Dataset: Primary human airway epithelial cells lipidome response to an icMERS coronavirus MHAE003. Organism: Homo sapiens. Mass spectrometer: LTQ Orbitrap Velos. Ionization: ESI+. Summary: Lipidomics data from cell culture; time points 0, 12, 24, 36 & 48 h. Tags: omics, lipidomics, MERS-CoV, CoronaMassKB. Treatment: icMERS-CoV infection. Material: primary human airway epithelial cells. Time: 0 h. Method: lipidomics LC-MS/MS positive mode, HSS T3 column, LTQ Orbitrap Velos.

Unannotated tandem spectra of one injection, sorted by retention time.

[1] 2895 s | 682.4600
MAIN PEAKS, >25%: 665.744 / 664.838 / 525.807 / 637.594 / 619.789 / 674.131 | OTHER PEAKS, <25%: 624.853 / 184.130 / 647.613 / 524.699

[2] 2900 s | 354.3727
MAIN PEAKS, >25%: 103.132 / 175.187 | OTHER PEAKS, <25%: 335.853 / 318.767 / 267.082 / 312.374

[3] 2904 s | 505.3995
MAIN PEAKS, >25%: 469.840 / 473.700 / 445.727 / 417.435 / 497.127 / 377.864 / 460.532 / 449.502 / 447.525 / 239.257

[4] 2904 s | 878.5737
MAIN PEAKS, >25%: 793.851 / 860.897 | OTHER PEAKS, <25%: 787.039 / 820.987 / 862.085 / 860.142 / 843.452 / 846.860 / 803.067 / 726.880

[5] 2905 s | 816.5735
MAIN PEAKS, >25%: 631.777 | OTHER PEAKS, <25%: 799.064 / 799.986 / 184.179 / 757.692 / 758.765 / 788.092 / 550.820 / 674.855 / 655.343

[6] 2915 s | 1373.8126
MAIN PEAKS, >25%: 1035.204 / 699.712 / 1356.192 / 517.413 / 1167.109 / 953.125 / 1198.105 / 1065.968 / 458.274 / 1328.310

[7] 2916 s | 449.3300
MAIN PEAKS, >25%: 431.514 / 290.299 | OTHER PEAKS, <25%: 291.320 / 141.127 / 289.214 / 389.481 / 430.806 / 123.090 / 308.372 / 307.368

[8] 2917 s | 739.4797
MAIN PEAKS, >25%: 184.073 | OTHER PEAKS, <25%: 185.077 / 186.077 / 207.997 / 228.203 / 255.232 / 227.203 / 256.239 / 257.240 / 94.872

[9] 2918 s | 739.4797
MAIN PEAKS, >25%: 184.129 / 681.660 / 680.772 / 722.801 / 599.825 / 723.757 / 721.849 | OTHER PEAKS, <25%: 185.136 / 227.276 / 377.419

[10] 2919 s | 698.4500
MAIN PEAKS, >25%: 681.674 | OTHER PEAKS, <25%: 638.636 / 680.962 / 362.436 / 639.674 / 689.693 / 668.381 / 640.635 / 669.308

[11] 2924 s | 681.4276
MAIN PEAKS, >25%: 513.240 / 184.073 / 569.302 / 537.276 / 185.077 / 535.296 | OTHER PEAKS, <25%: 186.078 / 591.360 / 481.213 / 593.338

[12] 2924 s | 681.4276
MAIN PEAKS, >25%: 625.574 | OTHER PEAKS, <25%: 569.527 / 647.668 / 626.257 / 591.653 / 184.137

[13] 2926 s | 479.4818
MAIN PEAKS, >25%: 109.136 / 123.142 / 137.174 / 153.093 | OTHER PEAKS, <25%: 460.693 / 263.318 / 167.083 / 127.171 / 97.137 / 423.305

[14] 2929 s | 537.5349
MAIN PEAKS, >25%: 300.063 / 299.062 / 281.051 / 149.045 / 282.051 / 416.037 / 345.976 / 167.056 | OTHER PEAKS, <25%: 344.978 / 425.152

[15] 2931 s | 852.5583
MAIN PEAKS, >25%: 834.752 / 794.821 / 765.618 / 835.886 | OTHER PEAKS, <25%: 737.911 / 525.624 / 793.971 / 753.862 / 692.527 / 802.159

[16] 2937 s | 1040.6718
MAIN PEAKS, >25%: 1022.969 / 536.722 | OTHER PEAKS, <25%: 860.850 / 554.662 / 878.976 / 716.969 / 699.066 / 518.791 / 1015.216 / 981.179

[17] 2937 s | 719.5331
MAIN PEAKS, >25%: 184.090 / 701.844 / 549.682 / 660.566 / 312.340 | OTHER PEAKS, <25%: 700.761 / 185.140 / 661.634 / 550.690 / 578.735

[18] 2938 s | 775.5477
MAIN PEAKS, >25%: 184.073 | OTHER PEAKS, <25%: 339.289 / 185.077 / 586.658 / 106.005 / 184.965 / 497.590 / 195.077 / 600.394 / 243.784

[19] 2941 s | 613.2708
MAIN PEAKS, >25%: 596.445 | OTHER PEAKS, <25%: 595.783 / 340.194 / 594.608 / 358.325 / 357.239 / 356.254

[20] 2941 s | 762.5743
MAIN PEAKS, >25%: 184.073 | OTHER PEAKS, <25%: 185.077 / 577.509 / 186.078 / 100.112 / 124.999 / 621.553

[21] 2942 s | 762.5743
MAIN PEAKS, >25%: 577.758 / 704.792 / 576.792 | OTHER PEAKS, <25%: 184.140 / 575.783 / 621.818 / 744.813 / 186.009 / 578.672 / 745.679

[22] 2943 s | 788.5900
MAIN PEAKS, >25%: 603.754 | OTHER PEAKS, <25%: 184.162 / 602.796 / 601.828 / 730.833 / 770.882 / 604.704

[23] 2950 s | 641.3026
MAIN PEAKS, >25%: 585.653 / 623.797 / 596.662 / 622.748 / 516.758 / 624.744 | OTHER PEAKS, <25%: 595.751 / 583.773 / 565.768 / 453.418

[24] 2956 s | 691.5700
MAIN PEAKS, >25%: 184.109 / 185.101 | OTHER PEAKS, <25%: 673.796 / 186.092 / 672.781

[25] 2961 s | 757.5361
MAIN PEAKS, >25%: 184.073 | OTHER PEAKS, <25%: 185.077 / 186.077 / 155.010 / 339.289 / 125.000 / 98.984 / 95.086 / 121.101 / 207.998

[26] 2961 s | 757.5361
MAIN PEAKS, >25%: 739.765 / 339.396 | OTHER PEAKS, <25%: 184.121 / 419.376 / 683.741 / 185.094 / 740.379 / 600.730 / 741.053 / 460.658

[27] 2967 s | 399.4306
MAIN PEAKS, >25%: 299.219 / 381.446 / 355.256 / 255.235 | OTHER PEAKS, <25%: 199.202 / 343.294 / 357.393 / 299.970 / 189.232 / 250.823

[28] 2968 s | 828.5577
MAIN PEAKS, >25%: 810.871 / 768.794 / 574.097 / 743.834 / 184.170 / 770.956 | OTHER PEAKS, <25%: 472.302 / 754.769 / 811.688 / 748.665

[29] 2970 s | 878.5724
MAIN PEAKS, >25%: 860.943 / 820.891 / 339.382 / 745.473 / 737.796 | OTHER PEAKS, <25%: 601.860 / 861.920 / 559.850 / 623.728 / 843.092

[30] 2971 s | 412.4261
MAIN PEAKS, >25%: 394.478 | OTHER PEAKS, <25%: 376.891 / 301.351 / 123.069 / 351.362 / 298.674 / 382.706 / 247.301 / 371.316 / 378.368
